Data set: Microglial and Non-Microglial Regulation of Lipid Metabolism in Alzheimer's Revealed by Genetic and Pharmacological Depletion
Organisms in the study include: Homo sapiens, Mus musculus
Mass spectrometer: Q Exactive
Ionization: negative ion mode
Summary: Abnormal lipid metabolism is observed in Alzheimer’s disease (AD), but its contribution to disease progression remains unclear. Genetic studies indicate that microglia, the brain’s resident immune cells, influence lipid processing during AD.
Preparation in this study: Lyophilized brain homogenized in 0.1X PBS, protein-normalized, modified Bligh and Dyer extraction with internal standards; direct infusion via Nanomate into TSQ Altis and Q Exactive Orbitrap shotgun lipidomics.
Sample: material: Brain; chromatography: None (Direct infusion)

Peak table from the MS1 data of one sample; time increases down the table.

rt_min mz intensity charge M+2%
0.04 842.587 8.0e4 - -
0.04 776.399 7.0e4 - -
0.05 866.951 8.2e4 - -
0.05 753.500 8.0e4 - -
0.05 770.424 7.6e4 - -
0.07 861.593 7.7e4 - -
0.09 596.961 7.8e4 - -
0.09 813.537 8.1e4 - -
0.09 632.508 7.9e4 - -
0.09 792.565 7.5e4 - -
0.10 819.547 7.8e4 - -
0.11 848.591 6.7e4 - -
0.12 658.523 8.2e4 - -
0.12 769.392 7.3e4 - -
0.12 833.643 7.2e4 - -
0.13 683.467 7.9e4 - -
0.14 992.414 7.9e4 - -
0.14 602.516 7.5e4 - -
0.15 757.591 7.4e4 - -
0.17 600.973 7.0e4 - -
0.18 861.593 7.8e4 - -
0.18 789.943 7.2e4 - -
0.19 842.587 7.6e4 - -
0.20 848.590 8.1e4 - -
0.20 916.508 7.5e4 - -
0.20 808.558 7.5e4 - -
0.20 556.314 7.5e4 - -
0.20 918.592 6.8e4 3 -
0.20 832.498 6.5e4 - -
0.22 765.537 8.2e4 - -
0.22 700.966 8.1e4 - -
0.22 741.938 7.9e4 - -
0.22 876.665 7.2e4 - -
0.22 834.930 6.9e4 - -
0.22 550.976 6.7e4 - -
0.22 726.436 6.7e4 - -
0.23 871.928 7.5e4 - -
0.23 681.441 7.4e4 - -
0.24 859.425 8.2e4 - -
0.26 895.483 7.6e4 - -
0.26 819.547 7.6e4 - -
0.29 721.939 5.8e4 - -
0.29 575.954 7.8e4 - -
0.29 556.314 7.6e4 - -
0.29 740.497 7.5e4 - -
0.30 775.484 7.1e4 - -
0.30 890.929 7.0e4 - -
0.32 816.934 6.2e4 - -
0.32 910.548 6.2e4 - -
0.32 633.501 6.1e4 - -
0.33 860.431 8.1e4 - -
0.33 619.285 7.8e4 - -
0.33 525.956 7.7e4 - -
0.33 831.546 7.3e4 - -
0.33 864.501 5.8e4 - -
0.34 608.949 7.9e4 - -
0.34 910.460 7.5e4 - -
0.34 566.950 7.4e4 - -
0.34 681.440 6.8e4 - -
0.34 864.564 6.4e4 - -
0.36 818.933 8.1e4 - -
0.36 817.611 7.0e4 - -
0.36 672.877 6.9e4 - -
0.36 893.581 6.3e4 - -
0.37 826.934 8.1e4 - -
0.37 709.454 7.3e4 - -
0.38 922.604 7.8e4 - -
0.41 810.435 7.5e4 - -
0.41 871.928 7.5e4 - -
0.43 874.485 7.5e4 - -
0.43 819.547 6.8e4 - -
0.43 658.947 6.5e4 - -
0.46 918.592 8.2e4 - -
0.47 871.558 6.8e4 - -
0.48 842.587 7.4e4 - -
0.48 662.535 7.0e4 - -
0.48 781.473 6.5e4 - -
0.48 785.486 6.5e4 - -
0.48 790.592 6.4e4 - -
0.48 872.589 6.0e4 - -
0.48 888.501 5.8e4 - -
0.49 765.537 7.4e4 - -
0.50 556.314 7.2e4 - -
0.50 572.478 5.8e4 - -
0.50 655.948 8.1e4 - -
0.50 738.386 8.0e4 - -
0.50 826.935 7.8e4 - -
0.50 839.635 7.5e4 - -
0.50 878.518 7.2e4 - -
0.50 741.939 7.0e4 - -
0.50 770.424 6.9e4 - -
0.50 525.956 6.9e4 - -
0.50 744.411 6.6e4 - -
0.50 968.921 6.6e4 - -
0.50 684.584 6.3e4 - -
0.51 792.565 6.1e4 - -
0.52 830.482 8.2e4 - -
0.52 769.393 8.1e4 - -
0.52 560.451 8.0e4 - -
0.52 558.952 7.1e4 - -
